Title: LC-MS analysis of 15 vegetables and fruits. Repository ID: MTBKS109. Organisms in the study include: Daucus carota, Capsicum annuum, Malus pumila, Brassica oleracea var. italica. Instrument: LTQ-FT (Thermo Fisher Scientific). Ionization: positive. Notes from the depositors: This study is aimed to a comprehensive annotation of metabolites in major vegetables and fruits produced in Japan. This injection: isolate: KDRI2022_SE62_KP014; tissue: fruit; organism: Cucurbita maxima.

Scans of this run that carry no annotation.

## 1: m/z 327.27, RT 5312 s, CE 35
310.16:100 250.09:8 282.18:7 292.26:7 228.09:5 143.98:3 128.91:3 154.96:3 216.06:3 214.15:3

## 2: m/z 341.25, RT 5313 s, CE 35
325.18:100 307.23:5 301.22:4 109.00:4 247.13:2 136.84:2 175.01:2 123.12:2 111.08:2 133.09:2

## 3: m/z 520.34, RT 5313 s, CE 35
502.31:100 184.06:40 503.28:12 161.07:3 490.92:2 415.19:2 270.22:2 296.49:2 435.05:2 479.32:2

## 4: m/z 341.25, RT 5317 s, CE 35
325.18:100 307.30:7 301.13:3 109.04:3 297.23:2 137.10:2 247.23:2 122.92:2 125.07:2 298.15:1

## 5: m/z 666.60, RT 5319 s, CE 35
610.44:100 649.02:95 609.34:79 648.12:76 630.94:63 404.52:54 606.53:45 593.49:39 497.93:39 489.19:37

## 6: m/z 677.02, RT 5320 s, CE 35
658.38:100 659.23:71 607.19:61 293.23:53 663.18:49 645.91:48 490.19:47 630.18:46 467.35:44 672.75:38

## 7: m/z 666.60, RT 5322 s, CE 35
648.32:100 617.19:54 417.38:32 523.07:31 620.02:26 610.66:25 599.23:21 630.15:20 553.27:19 314.96:19

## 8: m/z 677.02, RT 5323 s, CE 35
659.71:100 630.52:75 644.80:72 301.95:52 616.20:52 640.55:51 468.96:51 612.77:40 588.66:39 567.41:35

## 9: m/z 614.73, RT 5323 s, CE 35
596.16:100 565.25:70 597.54:69 569.20:50 578.72:49 423.28:47 596.92:44 582.55:41 536.42:40 526.16:38

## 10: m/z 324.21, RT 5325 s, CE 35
268.10:100 212.05:4 306.29:2

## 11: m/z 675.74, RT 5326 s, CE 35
657.72:100 612.43:56 656.95:49 583.55:40 475.59:37 375.14:34 543.68:32 403.24:26 356.87:26 427.19:25

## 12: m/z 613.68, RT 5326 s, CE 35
595.28:100 493.19:71 550.30:47 577.84:46 564.78:31 357.21:30 567.08:30 223.12:30 613.38:29 305.31:23

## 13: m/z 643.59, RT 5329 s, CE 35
625.21:100 336.40:26 607.02:25 311.14:19 335.24:17 527.56:16 457.14:15 399.63:13 259.24:13 391.27:12

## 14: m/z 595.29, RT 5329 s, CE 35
577.27:100 535.33:38 576.40:36 585.98:33 518.26:28 549.58:26 373.06:24 559.63:23 298.94:22 504.62:21

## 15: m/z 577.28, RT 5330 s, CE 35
335.33:100 559.36:81 317.38:26 243.17:21 558.56:16 400.12:15 538.98:14 291.12:14 518.85:13 541.22:11

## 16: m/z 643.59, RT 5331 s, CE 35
625.25:100 355.01:34 607.57:31 543.45:18 611.30:15 284.95:14 255.08:13 492.18:12 337.08:12 423.23:12

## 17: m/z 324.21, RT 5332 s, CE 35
268.12:100 211.95:4 306.11:2

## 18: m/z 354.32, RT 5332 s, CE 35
313.15:100 331.11:45 336.31:17 295.17:8 294.54:2 318.01:2 110.98:2 337.18:2 354.18:2

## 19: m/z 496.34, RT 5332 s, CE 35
184.02:100 478.34:63 440.37:14 479.16:6 464.97:5 434.50:5 486.79:4 454.51:3 450.79:2 435.18:2

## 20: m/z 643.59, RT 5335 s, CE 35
625.35:100 335.41:70 399.24:37 583.30:31 428.98:30 602.02:29 394.89:26 431.47:26 569.61:25 333.38:24

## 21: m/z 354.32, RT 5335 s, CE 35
313.16:100 331.14:30 336.19:15 295.10:5 330.52:5 128.95:2 354.14:2 337.03:2 318.25:1 110.78:1

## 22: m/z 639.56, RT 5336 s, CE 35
621.34:100 389.24:91 611.54:66 371.31:30 369.08:27 407.02:24 218.88:24 307.29:22 287.26:21 565.36:17

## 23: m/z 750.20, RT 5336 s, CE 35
732.51:100 449.13:77 654.52:60 731.56:56 277.49:56 549.47:52 503.30:50 645.13:49 688.99:43 686.29:42

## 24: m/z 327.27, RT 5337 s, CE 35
310.30:100 296.99:12 282.13:10 309.66:8 250.12:6 214.14:6 228.01:6 128.86:5 292.21:5 213.20:3

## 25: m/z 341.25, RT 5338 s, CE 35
325.31:100 307.20:5 122.91:3 108.97:2 247.18:2 301.16:2 146.85:2 249.24:2 185.16:2 327.09:1

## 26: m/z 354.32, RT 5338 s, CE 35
313.18:100 331.07:36 336.25:11 294.98:7 129.05:2 110.84:2 354.26:2 227.20:1 337.39:1

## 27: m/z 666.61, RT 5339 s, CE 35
649.63:100 429.18:32 650.51:29 351.29:29 325.33:28 463.41:27 530.89:26 521.45:22 609.01:20 600.29:19

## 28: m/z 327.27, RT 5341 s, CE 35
310.16:100 297.11:11 282.24:10 250.20:6 214.13:5 292.27:4 228.20:3 144.02:3 254.28:3 111.97:3

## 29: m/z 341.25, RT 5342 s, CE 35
325.28:100 307.26:6 247.29:5 301.28:4 108.89:3 249.13:3 123.09:3 297.07:2 315.09:2 286.94:2

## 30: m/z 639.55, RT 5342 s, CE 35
621.43:100 389.35:51 406.72:21 551.79:15 611.76:14 359.03:10 544.22:9 444.95:9 593.40:8 371.73:8
